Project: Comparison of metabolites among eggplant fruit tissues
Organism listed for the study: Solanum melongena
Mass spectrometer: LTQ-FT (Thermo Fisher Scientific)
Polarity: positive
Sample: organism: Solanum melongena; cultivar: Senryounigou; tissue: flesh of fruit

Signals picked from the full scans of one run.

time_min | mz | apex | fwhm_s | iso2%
33.20 | 378.016 | 1.9e3 | 32 | -
33.20 | 1494.483 | 1.4e3 | 62 | -
33.20 | 810.393 | 1.3e3 | 38 | -
33.20 | 1102.581 | 1.1e3 | 137 | -
33.20 | 610.234 | 9.2e2 | 51 | -
33.20 | 469.337 | 6.5e2 | 62 | -
33.20 | 540.625 | 6.2e2 | 51 | -
33.24 | 304.641 | 1.4e3 | 177 | -
33.24 | 1101.823 | 1.3e3 | 97 | -
33.24 | 376.011 | 6.7e2 | 40 | -
33.24 | 304.648 | 6.4e2 | 19 | -
33.29 | 1123.729 | 1.2e3 | 11 | -
33.29 | 1140.703 | 1.1e3 | 76 | -
33.29 | 707.415 | 6.3e2 | 43 | -
33.29 | 378.056 | 5.8e2 | 29 | -
33.34 | 308.001 | 9.8e2 | 40 | -
33.34 | 540.927 | 7.7e2 | 97 | -
33.34 | 745.523 | 7.2e2 | 32 | -
33.34 | 724.455 | 5.4e2 | 22 | -
33.38 | 1101.866 | 6.5e2 | 25 | -
33.38 | 1103.624 | 5.7e2 | 49 | -
33.38 | 375.974 | 4.6e2 | 16 | -
33.38 | 378.005 | 4.3e2 | 27 | -
33.43 | 378.016 | 2.0e3 | 16 | -
33.43 | 1121.733 | 1.3e3 | 81 | -
33.43 | 811.376 | 1.2e3 | 207 | -
33.43 | 405.203 | 8.5e2 | 27 | -
33.43 | 573.488 | 7.9e2 | 19 | -
33.47 | 609.229 | 1.3e3 | 67 | -
33.47 | 405.197 | 1.1e3 | 97 | -
33.47 | 1124.774 | 8.2e2 | 49 | -
33.47 | 280.248 | 7.0e2 | 38 | -
33.52 | 188.017 | 1.1e3 | 124 | -
33.52 | 559.342 | 8.5e2 | 65 | -
33.56 | 266.232 | 2.7e3 | 27 | -
33.56 | 376.019 | 1.7e3 | 25 | -
33.61 | 647.308 | 1.5e3 | 22 | -
33.61 | 198.185 | 1.1e3 | 17 | -
33.61 | 1140.746 | 1.0e3 | 22 | -
33.61 | 1124.739 | 8.6e2 | 19 | -
33.61 | 1124.512 | 8.4e2 | 59 | -
33.61 | 224.186 | 6.7e2 | 30 | -
33.66 | 1132.788 | 9.2e2 | 46 | -
33.70 | 1119.780 | 1.6e3 | 73 | -
33.70 | 1102.618 | 1.4e3 | 319 | -
33.70 | 1494.483 | 1.2e3 | 22 | -
33.70 | 235.197 | 5.4e2 | 30 | -
33.75 | 778.539 | 1.3e3 | 161 | -
33.75 | 266.226 | 1.2e3 | 27 | -
33.75 | 1132.828 | 7.5e2 | 19 | -
33.75 | 249.202 | 6.4e2 | 33 | -
33.79 | 418.222 | 1.6e3 | 14 | -
33.79 | 625.248 | 6.7e2 | 75 | -
33.84 | 387.181 | 2.4e3 | 11 | -
33.84 | 405.210 | 2.1e3 | 13 | -
33.84 | 266.236 | 1.2e3 | 19 | -
33.84 | 810.481 | 9.2e2 | 70 | -
33.84 | 610.269 | 7.4e2 | 22 | -
33.84 | 1124.560 | 6.6e2 | 35 | -
33.88 | 280.248 | 2.1e3 | 19 | -
33.88 | 404.218 | 1.1e3 | 11 | -
33.88 | 266.238 | 1.1e3 | 16 | -
33.93 | 665.348 | 1.4e3 | 21 | -
33.93 | 552.355 | 1.3e3 | 43 | -
33.97 | 376.019 | 2.1e3 | 11 | -
33.97 | 665.287 | 2.0e3 | 32 | -
33.97 | 267.236 | 1.9e3 | 24 | -
33.97 | 266.223 | 1.0e3 | 24 | -
34.02 | 1140.616 | 9.1e2 | 154 | -
34.02 | 1123.618 | 7.7e2 | 22 | -
34.06 | 665.305 | 1.7e3 | 19 | -
34.06 | 609.267 | 1.6e3 | 32 | -
34.06 | 810.392 | 1.5e3 | 54 | -
34.06 | 665.257 | 1.1e3 | 30 | -
34.06 | 609.205 | 7.1e2 | 24 | -
34.11 | 707.481 | 1.1e3 | 49 | -
34.11 | 198.185 | 9.9e2 | 27 | -
34.15 | 376.019 | 1.8e3 | 19 | -
34.15 | 540.592 | 1.0e3 | 124 | -
34.15 | 710.376 | 1.0e3 | 22 | -
34.15 | 682.375 | 5.8e2 | 13 | -
34.19 | 379.038 | 2.6e3 | 27 | -
34.19 | 1123.809 | 7.8e2 | 24 | -
34.19 | 1118.861 | 7.3e2 | 46 | -
34.24 | 610.246 | 8.2e2 | 30 | -
34.24 | 1124.515 | 8.1e2 | 65 | -
34.24 | 707.415 | 7.8e2 | 51 | -
34.24 | 745.482 | 6.0e2 | 19 | -
34.29 | 378.016 | 2.0e3 | 49 | -
34.33 | 716.523 | 7.5e2 | 19 | -
34.33 | 693.348 | 6.0e2 | 11 | -
34.38 | 382.029 | 9.7e2 | 57 | -
34.38 | 1133.708 | 5.7e2 | 19 | -
34.38 | 540.601 | 5.5e2 | 14 | -
34.42 | 380.027 | 1.0e3 | 249 | -
34.42 | 745.484 | 7.8e2 | 42 | -
34.47 | 608.273 | 1.4e3 | 30 | -
34.47 | 198.185 | 9.5e2 | 40 | -
34.47 | 1133.795 | 7.6e2 | 57 | -
34.47 | 609.217 | 7.4e2 | 22 | -
34.51 | 677.374 | 2.6e3 | 11 | -
34.51 | 714.472 | 9.8e2 | 38 | -
34.51 | 1140.701 | 9.4e2 | 42 | -
34.51 | 811.396 | 8.5e2 | 38 | -
34.55 | 573.488 | 1.0e3 | 49 | -
34.55 | 1124.734 | 9.4e2 | 109 | -
34.55 | 380.016 | 8.6e2 | 13 | -
34.55 | 707.399 | 8.0e2 | 27 | -
34.55 | 1118.891 | 6.2e2 | 51 | -
34.60 | 376.019 | 1.9e3 | 47 | 88
34.60 | 188.018 | 7.8e2 | 68 | -
34.60 | 117.589 | 7.3e2 | 40 | -
34.60 | 377.045 | 7.1e2 | 46 | -
34.65 | 1124.709 | 1.6e3 | 13 | -
34.65 | 1118.639 | 1.5e3 | 132 | -
34.65 | 1123.769 | 9.2e2 | 22 | -
34.65 | 724.472 | 6.3e2 | 24 | -
34.65 | 724.439 | 6.1e2 | 22 | -
34.65 | 469.341 | 5.7e2 | 27 | -
34.69 | 541.281 | 2.4e3 | 32 | -
34.69 | 377.033 | 1.0e3 | 59 | -
34.69 | 405.448 | 9.4e2 | 24 | -
34.69 | 607.265 | 6.1e2 | 16 | -
34.69 | 1123.810 | 5.9e2 | 27 | -
34.73 | 609.267 | 2.1e3 | 63 | -
34.73 | 1120.781 | 6.6e2 | 21 | -
34.78 | 1139.564 | 1.1e3 | 58 | -
34.78 | 1119.642 | 1.1e3 | 166 | -
34.78 | 570.827 | 8.4e2 | 35 | -
34.82 | 1142.655 | 9.3e2 | 11 | -
34.82 | 378.049 | 8.1e2 | 21 | -
34.82 | 405.203 | 7.1e2 | 38 | -
34.87 | 810.394 | 1.6e3 | 42 | -
34.87 | 647.308 | 1.4e3 | 56 | -
34.87 | 1132.787 | 9.5e2 | 28 | -
34.87 | 304.648 | 7.5e2 | 51 | -
34.87 | 1119.599 | 7.2e2 | 35 | -
34.91 | 1494.486 | 1.3e3 | 30 | -
34.91 | 745.464 | 8.5e2 | 117 | -
34.91 | 117.589 | 6.8e2 | 55 | -
34.96 | 687.496 | 1.2e3 | 16 | -
34.96 | 724.456 | 4.9e2 | 24 | -
35.00 | 266.233 | 1.7e3 | 39 | -
35.04 | 610.260 | 1.4e3 | 267 | -
35.04 | 476.237 | 1.3e3 | 23 | -
35.04 | 1123.771 | 1.0e3 | 50 | -
35.04 | 610.310 | 8.8e2 | 102 | -
35.04 | 1140.744 | 6.5e2 | 29 | -
35.08 | 476.309 | 1.8e3 | 9 | -
35.08 | 700.491 | 9.4e2 | 21 | -
35.08 | 1133.707 | 9.4e2 | 47 | -
35.08 | 685.449 | 7.8e2 | 85 | -
35.12 | 249.206 | 1.6e3 | 17 | -
35.12 | 625.291 | 7.3e2 | 17 | -
35.12 | 707.499 | 6.3e2 | 31 | -
35.16 | 677.317 | 1.6e3 | 69 | -
35.16 | 1103.617 | 9.0e2 | 39 | -
35.16 | 609.217 | 5.7e2 | 33 | -
35.20 | 376.019 | 1.9e3 | 62 | -
35.20 | 304.641 | 1.4e3 | 189 | -
35.20 | 520.249 | 1.2e3 | 20 | -
35.20 | 541.616 | 1.1e3 | 17 | -
35.20 | 1119.631 | 6.3e2 | 28 | -
35.20 | 379.027 | 5.8e2 | 23 | -
35.25 | 1119.781 | 1.6e3 | 47 | -
35.25 | 810.395 | 1.4e3 | 85 | -
35.25 | 1119.557 | 9.9e2 | 50 | -
35.25 | 595.307 | 9.7e2 | 11 | -
35.25 | 694.342 | 9.6e2 | 21 | -
35.25 | 540.928 | 7.6e2 | 26 | -
35.29 | 1119.816 | 1.8e3 | 63 | -
35.29 | 1147.759 | 1.4e3 | 271 | -
35.29 | 595.263 | 1.2e3 | 16 | -
35.29 | 1118.854 | 1.2e3 | 74 | -
35.29 | 1124.515 | 7.0e2 | 25 | -
35.29 | 1124.777 | 6.9e2 | 50 | -
35.29 | 224.186 | 6.6e2 | 18 | -
35.34 | 377.045 | 1.5e3 | 31 | -
35.34 | 1104.724 | 9.1e2 | 16 | -
35.34 | 391.290 | 7.7e2 | 47 | -
35.38 | 1140.618 | 1.0e3 | 26 | -
35.38 | 610.310 | 8.0e2 | 60 | -
35.38 | 379.031 | 7.4e2 | 105 | -
35.38 | 707.445 | 7.0e2 | 24 | -
35.38 | 236.179 | 6.8e2 | 19 | -
35.43 | 467.277 | 2.3e3 | 27 | -
35.43 | 502.314 | 2.2e3 | 27 | -
35.43 | 811.443 | 8.9e2 | 22 | -
35.43 | 811.463 | 7.7e2 | 32 | -
35.47 | 378.046 | 1.2e3 | 103 | -
35.47 | 1119.854 | 8.0e2 | 25 | -
35.47 | 376.052 | 6.5e2 | 19 | -
35.52 | 1118.640 | 1.7e3 | 131 | -
35.52 | 609.319 | 1.0e3 | 101 | -
35.52 | 485.271 | 9.2e2 | 33 | -
35.52 | 485.277 | 9.0e2 | 14 | -
35.52 | 485.264 | 7.7e2 | 19 | -
35.56 | 552.355 | 1.3e3 | 25 | -
35.56 | 485.297 | 9.3e2 | 30 | -
35.56 | 198.185 | 8.2e2 | 45 | -
